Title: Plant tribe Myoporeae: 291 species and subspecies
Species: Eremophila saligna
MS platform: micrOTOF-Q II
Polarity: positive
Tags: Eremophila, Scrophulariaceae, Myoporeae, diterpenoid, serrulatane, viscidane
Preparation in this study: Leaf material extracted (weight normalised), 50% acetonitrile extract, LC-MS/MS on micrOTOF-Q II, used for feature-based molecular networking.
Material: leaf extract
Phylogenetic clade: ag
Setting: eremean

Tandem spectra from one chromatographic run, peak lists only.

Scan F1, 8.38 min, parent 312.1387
m/e;Int.
85.0645;448
95.0494;232
97.0279;233
131.0855;410
133.1011;203
149.0963;411
159.0804;506
177.0914;1000
195.1016;680
201.0910;132

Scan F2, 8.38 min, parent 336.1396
m/e;Int.
85.0640;520
97.0290;410
101.0224;656
131.0848;720
142.0502;627
149.0945;457
159.0807;610
177.0917;1000
195.1003;484
290.1357;571

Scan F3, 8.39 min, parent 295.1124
m/e;Int.
85.0647;409
95.0494;204
97.0284;474
105.0702;214
131.0859;995
133.1016;324
149.0961;807
159.0806;764
177.0908;1000
195.1022;307

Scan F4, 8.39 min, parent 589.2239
m/e;Int.
85.0643;182
159.0808;76
177.0903;197
183.0645;116
195.1014;1000
196.1054;104
259.0962;130
277.1070;221
295.1164;160
377.1230;223

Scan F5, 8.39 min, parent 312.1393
m/e;Int.
85.0648;488
95.0486;211
97.0279;273
131.0858;463
133.1006;267
149.0969;408
159.0807;593
177.0909;1000
195.1015;759
259.0982;157

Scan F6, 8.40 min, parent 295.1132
m/e;Int.
85.0646;414
91.0538;198
95.0498;221
97.0282;546
131.0861;1000
133.1013;376
149.0958;761
159.0803;834
177.0906;968
195.1003;331

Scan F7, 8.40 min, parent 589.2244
m/e;Int.
85.0646;197
159.0789;80
177.0913;210
183.0651;94
195.1015;1000
196.1056;119
259.0958;160
277.1070;273
295.1169;236
377.1243;228

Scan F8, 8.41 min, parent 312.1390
m/e;Int.
85.0642;383
95.0495;217
97.0281;251
131.0854;513
133.1018;196
149.0955;447
159.0804;579
177.0910;1000
195.1012;688
213.0912;166

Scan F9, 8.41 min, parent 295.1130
m/e;Int.
85.0644;393
95.0493;211
97.0280;508
105.0698;188
131.0855;1000
133.1009;321
149.0956;688
159.0801;718
177.0910;825
195.1014;260

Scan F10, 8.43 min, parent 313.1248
m/e;Int.
85.0647;476
97.0281;399
131.0859;476
147.0802;271
149.0958;443
159.0812;589
177.0907;1000
195.1014;646
231.1016;226
259.0966;242

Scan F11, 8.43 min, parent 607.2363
m/e;Int.
177.0893;101
195.1024;497
259.0952;124
277.1054;253
295.1168;1000
296.1187;137
312.1436;162
313.1332;86
589.2302;264
590.2299;129

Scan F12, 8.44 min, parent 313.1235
m/e;Int.
85.0639;447
97.0280;534
131.0855;543
133.1011;234
147.0803;320
149.0962;453
159.0811;684
177.0906;1000
195.1019;629
231.1005;309

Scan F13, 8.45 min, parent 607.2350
m/e;Int.
195.1008;313
259.0950;114
277.1081;206
295.1181;1000
296.1208;130
312.1464;182
323.1137;84
571.2167;94
589.2278;246
590.2310;99

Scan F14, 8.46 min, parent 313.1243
m/e;Int.
85.0642;458
97.0283;678
131.0855;551
147.0795;530
149.0959;504
159.0804;625
177.0907;1000
195.1004;504
213.0911;329
231.1027;357

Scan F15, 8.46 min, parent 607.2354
m/e;Int.
195.1011;240
259.0966;96
277.1079;161
295.1177;1000
296.1214;152
312.1431;199
323.1123;127
571.2093;84
589.2298;319
590.2309;105

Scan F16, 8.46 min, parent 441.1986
m/e;Int.
85.0642;467
121.0649;1000
122.0682;197
131.0835;283
133.0986;129
149.0977;238
159.0799;400
177.0914;978
195.1034;573
220.0994;137

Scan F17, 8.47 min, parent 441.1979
m/e;Int.
85.0641;419
121.0654;1000
131.0848;242
133.1025;71
149.0977;340
159.0799;529
177.0925;789
195.1016;719
196.1100;65
220.0979;119

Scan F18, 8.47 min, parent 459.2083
m/e;Int.
85.0642;477
121.0640;1000
149.0939;225
159.0821;222
177.0906;779
178.0922;244
195.1025;825
220.0977;204
432.2015;359
441.1990;394

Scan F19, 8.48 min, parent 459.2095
m/e;Int.
85.0641;457
121.0648;959
149.0949;225
159.0803;281
177.0904;814
178.0907;318
195.1006;1000
220.0963;187
432.2048;313
441.2015;447

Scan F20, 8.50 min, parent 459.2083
m/e;Int.
85.0646;427
121.0648;763
149.0981;140
159.0807;236
177.0902;708
178.0900;252
195.1018;1000
220.0944;181
432.2000;368
441.2023;367

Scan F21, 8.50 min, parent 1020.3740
m/e;Int.
532.2292;56
550.2438;652
551.2463;208
552.2460;46
721.1770;43
874.3310;1000
875.3275;493
876.3329;214
877.3397;75
1020.3890;206

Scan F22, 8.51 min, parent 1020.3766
m/e;Int.
325.0840;43
532.2191;35
550.2397;840
551.2487;295
552.2521;32
720.2294;46
720.3883;40
874.3320;1000
875.3284;618
876.3362;124

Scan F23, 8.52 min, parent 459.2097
m/e;Int.
85.0634;632
121.0649;970
149.0957;205
159.0812;375
177.0906;687
178.0871;327
195.1020;1000
220.0972;212
432.2025;376
441.2037;338

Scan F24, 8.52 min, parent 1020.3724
m/e;Int.
550.2422;574
551.2435;235
551.3570;58
552.2325;38
720.2586;46
874.3287;1000
875.3229;540
876.3298;167
876.4648;58
1020.3731;155

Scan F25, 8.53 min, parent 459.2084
m/e;Int.
85.0646;364
121.0649;770
149.0942;194
159.0805;279
177.0904;587
178.0871;314
195.1012;1000
196.1059;116
432.2003;411
441.2064;372

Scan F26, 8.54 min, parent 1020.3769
m/e;Int.
532.2202;52
532.2876;30
550.2424;685
551.2458;290
552.2416;53
696.3372;31
874.3206;1000
875.3290;424
876.3228;129
877.3743;38

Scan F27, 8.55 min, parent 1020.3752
m/e;Int.
550.2426;966
550.3849;63
551.2455;358
551.3068;152
552.2459;57
838.3050;49
874.3280;1000
875.3267;741
876.3436;162
1020.3699;120

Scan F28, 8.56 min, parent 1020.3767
m/e;Int.
532.2189;41
550.2469;845
551.2403;317
552.2472;40
872.4391;43
874.3246;1000
875.3315;457
876.3376;182
876.4338;49
1020.3847;167

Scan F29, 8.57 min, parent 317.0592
m/e;Int.
153.0054;39
215.1460;34
274.0572;33
301.0542;49
302.0417;1000
303.0445;247
304.0467;86

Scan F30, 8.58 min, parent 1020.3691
m/e;Int.
532.2524;32
550.2437;1000
551.1581;38
551.2478;398
552.2423;76
762.4295;31
874.3275;897
875.3237;500
875.5834;38
876.3362;143
